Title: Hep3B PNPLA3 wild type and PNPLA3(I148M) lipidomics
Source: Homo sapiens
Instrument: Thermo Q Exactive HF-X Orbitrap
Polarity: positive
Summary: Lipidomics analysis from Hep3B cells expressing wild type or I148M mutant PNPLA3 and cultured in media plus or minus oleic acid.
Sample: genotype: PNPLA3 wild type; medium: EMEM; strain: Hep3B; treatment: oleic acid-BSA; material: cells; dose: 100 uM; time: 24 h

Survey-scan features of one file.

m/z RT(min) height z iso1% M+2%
739.3994 11.07 2.9e6 - - -
884.6149 11.10 2.9e6 - - -
783.4877 11.10 2.8e6 - - -
743.5422 11.10 1.8e6 - - -
302.7932 11.10 1.7e6 - - -
789.0089 11.10 1.7e6 - - -
804.5496 11.11 6.5e6 1 50 -
1564.1296 11.11 5.2e6 1 88 -
1488.0955 11.11 2.6e6 1 88 -
1468.1128 11.11 1.8e6 - - -
732.6522 11.13 5.8e6 - - -
752.5244 11.13 3.0e6 - - -
1513.1039 11.13 1.7e6 - - -
302.7898 11.13 1.6e6 - - -
577.5194 11.14 7.7e6 1 39 -
854.5747 11.14 6.0e6 1 50 -
732.9201 11.14 3.3e6 1 45 -
1486.0800 11.14 1.9e6 - - -
214.4704 11.15 4.4e6 - - -
1422.0509 11.15 2.8e6 1 114 -
1539.1140 11.15 2.6e6 - - -
776.2078 11.15 1.9e6 - - -
1591.1514 11.17 3.5e6 - - -
549.4870 11.17 3.3e6 1 55 -
830.5677 11.20 3.2e6 1 70 -
717.5887 11.20 2.2e6 - - -
1571.1013 11.20 1.6e6 - - -
736.5111 11.21 5.5e6 1 44 -
1590.1449 11.21 3.5e6 - - -
202.1426 11.21 1.4e6 - - -
792.5850 11.21 1.3e6 - - -
202.1472 11.21 1.2e6 - - -
1595.1087 11.23 6.6e6 1 72 38
862.5580 11.23 5.0e6 - - -
762.5798 11.23 4.5e6 - - -
758.4426 11.23 2.4e6 - - -
837.5936 11.23 1.4e6 - - -
651.5347 11.24 5.1e6 1 54 -
1621.1245 11.24 3.9e6 1 93 -
758.6728 11.24 3.9e6 - - -
808.4958 11.24 3.7e6 - - -
1594.1049 11.24 3.3e6 - - -
1616.1604 11.24 3.2e6 1 86 -
1448.0685 11.24 2.8e6 1 116 -
302.7893 11.26 1.6e6 - - -
1671.1447 11.26 1.4e6 - - -
1569.1594 11.27 2.3e6 - - -
801.9067 11.27 1.7e6 - - -
820.5868 11.27 1.4e6 - - -
812.5439 11.27 1.3e6 - - -
1548.1000 11.29 5.6e6 1 95 -
1576.0546 11.29 5.2e6 1 75 -
764.7134 11.29 4.9e6 - - -
1603.0765 11.29 4.7e6 1 77 39
842.5691 11.29 3.7e6 1 55 -
1519.1393 11.29 3.4e6 - - -
506.4931 11.29 2.1e6 - - -
734.6658 11.29 1.2e6 - - -
524.5034 11.30 2.0e6 - - -
1521.0876 11.30 1.9e6 - - -
758.6327 11.31 7.1e6 - - -
759.6538 11.31 4.3e6 - - -
1456.0367 11.31 3.8e6 1 76 -
1502.0358 11.31 3.2e6 1 105 42
708.5978 11.31 1.3e6 - - -
1602.0736 11.33 1.9e6 - - -
758.9606 11.33 1.6e6 - - -
716.5516 11.33 9.4e5 - - -
1627.0786 11.36 5.5e6 1 89 59
1528.0519 11.36 4.0e6 1 81 -
753.4897 11.36 2.4e6 - - -
765.7281 11.36 2.3e6 - - -
551.5033 11.37 6.3e6 1 50 -
1645.1261 11.37 5.2e6 1 106 76
1649.0861 11.37 2.6e6 1 89 64
778.5371 11.37 2.3e6 1 69 -
526.4318 11.37 1.1e6 - - -
1791.1472 11.39 6.1e6 1 99 57
1775.1209 11.39 2.5e6 - - -
1619.1100 11.39 2.2e6 1 104 -
341.3047 11.39 1.7e6 - - -
758.1969 11.39 1.1e6 - - -
909.5458 11.40 3.9e6 1 45 -
1574.1150 11.40 2.4e6 1 116 -
762.4872 11.40 1.5e6 - - -
583.3229 11.41 1.3e6 - - -
766.1438 11.41 9.6e5 - - -
1530.0644 11.43 2.1e6 - - -
1675.0915 11.44 1.6e6 - - -
1515.0629 11.46 7.3e6 1 51 -
1554.0704 11.46 4.7e6 - - -
214.4717 11.46 3.3e6 - - -
1679.1093 11.46 1.7e6 - - -
736.5863 11.46 1.1e6 - - -
1538.0703 11.46 1.1e6 - - -
1550.1167 11.47 7.2e6 1 104 48
1482.0554 11.47 4.1e6 1 106 -
1507.0912 11.47 2.9e6 1 114 64
913.5792 11.47 2.5e6 1 83 -
1671.1434 11.47 1.3e6 - - -
653.5497 11.49 7.1e6 1 45 -
1558.0861 11.49 3.3e6 1 111 56
1592.1629 11.49 1.4e6 1 80 -
1542.1524 11.50 7.1e6 1 98 58
214.4681 11.50 2.1e6 - - -
1537.0727 11.50 1.1e6 - - -
784.9945 11.50 8.3e5 - - -
651.5346 11.52 4.6e6 1 62 -
1569.1703 11.52 3.9e6 - - -
850.5593 11.52 2.6e6 1 65 -
771.5141 11.52 2.3e6 - - -
1581.0945 11.52 1.3e6 - - -
765.7260 11.52 1.1e6 - - -
1572.1103 11.52 1.1e6 1 97 -
784.1879 11.52 9.8e5 - - -
607.3916 11.52 8.4e5 - - -
575.5030 11.53 7.1e6 1 45 -
723.5099 11.53 4.3e6 1 48 -
1576.1276 11.53 2.1e6 1 89 -
1546.1023 11.53 1.5e6 1 85 -
779.1923 11.53 1.5e6 - - -
810.5264 11.53 1.4e6 - - -
792.0609 11.53 1.2e6 - - -
796.5242 11.53 1.1e6 - - -
738.3818 11.53 9.6e5 - - -
1510.0781 11.53 9.4e5 - - -
791.0428 11.55 2.6e6 2 90 -
778.2065 11.55 2.6e6 - - -
738.5054 11.55 1.3e6 - - -
1505.0566 11.55 1.2e6 - - -
571.4606 11.55 8.2e5 - - -
1605.0916 11.56 1.2e6 - - -
538.5188 11.56 9.9e5 - - -
880.5897 11.58 3.7e6 1 49 -
1596.1195 11.58 1.8e6 - - -
1458.0547 11.58 1.3e6 - - -
807.5708 11.59 6.2e6 - - -
770.5698 11.59 5.1e6 1 43 -
788.5933 11.59 2.3e6 - - -
731.6046 11.59 2.1e6 - - -
1600.0799 11.59 1.4e6 1 94 -
1563.0842 11.59 1.1e6 - - -
274.2737 11.59 9.9e5 - - -
1598.1271 11.59 9.7e5 - - -
707.4905 11.59 9.2e5 - - -
803.6102 11.59 8.4e5 - - -
1560.1266 11.60 1.9e6 - - -
863.5638 11.60 1.3e6 - - -
1476.0900 11.60 1.1e6 - - -
861.6204 11.60 7.2e5 - - -
778.1983 11.62 1.8e6 - - -
828.6226 11.62 1.4e6 1 62 -
1574.0635 11.62 1.2e6 1 138 -
496.4199 11.62 6.2e5 - - -
628.5063 11.62 6.0e5 - - -
1527.1184 11.63 3.9e6 1 40 -
1624.0768 11.63 3.4e6 1 79 51
797.5301 11.63 3.2e6 1 41 -
1587.0849 11.63 2.3e6 1 87 56
1597.1254 11.63 1.7e6 - - -
817.5928 11.63 1.3e6 - - -
805.8141 11.63 1.0e6 - - -
819.3552 11.63 8.4e5 - - -
1602.0835 11.63 8.4e5 - - -
820.5846 11.65 6.7e6 1 63 -
1554.0729 11.65 5.8e6 1 109 60
1484.0682 11.65 3.9e6 1 80 46
834.5275 11.65 3.8e6 1 47 -
1504.0551 11.65 1.6e6 - - -
1518.0782 11.65 1.5e6 - - -
802.6063 11.65 1.4e6 - - -
564.5341 11.65 1.3e6 1 57 -
1578.0744 11.65 1.2e6 1 110 -
282.2788 11.65 1.2e6 - - -
748.4890 11.65 1.1e6 - - -
736.6588 11.65 1.1e6 - - -
731.5395 11.65 7.9e5 - - -
1502.1072 11.66 1.8e6 - - -
1506.0608 11.66 1.3e6 - - -
1570.0984 11.66 1.1e6 1 109 -
1462.0845 11.66 8.7e5 1 106 -
214.4717 11.68 2.0e6 - - -
765.5242 11.68 2.0e6 - - -
864.5722 11.68 2.0e6 - - -
846.6000 11.68 1.6e6 1 68 -
656.5240 11.68 1.1e6 - - -
1580.0839 11.69 2.1e6 1 74 36
745.6550 11.69 8.3e5 - - -
684.6108 11.69 7.6e5 - - -
699.6035 11.69 7.1e5 - - -
687.6315 11.69 7.0e5 - - -
728.5223 11.71 2.3e6 - - -
1650.0933 11.71 1.3e6 1 93 -
1495.1435 11.72 1.9e6 1 84 -
865.5773 11.72 1.2e6 - - -
762.5855 11.72 9.6e5 - - -
1479.1184 11.72 8.8e5 - - -
714.9343 11.72 6.9e5 - - -
653.5497 11.74 3.5e6 1 52 -
799.5486 11.74 1.6e6 - - -
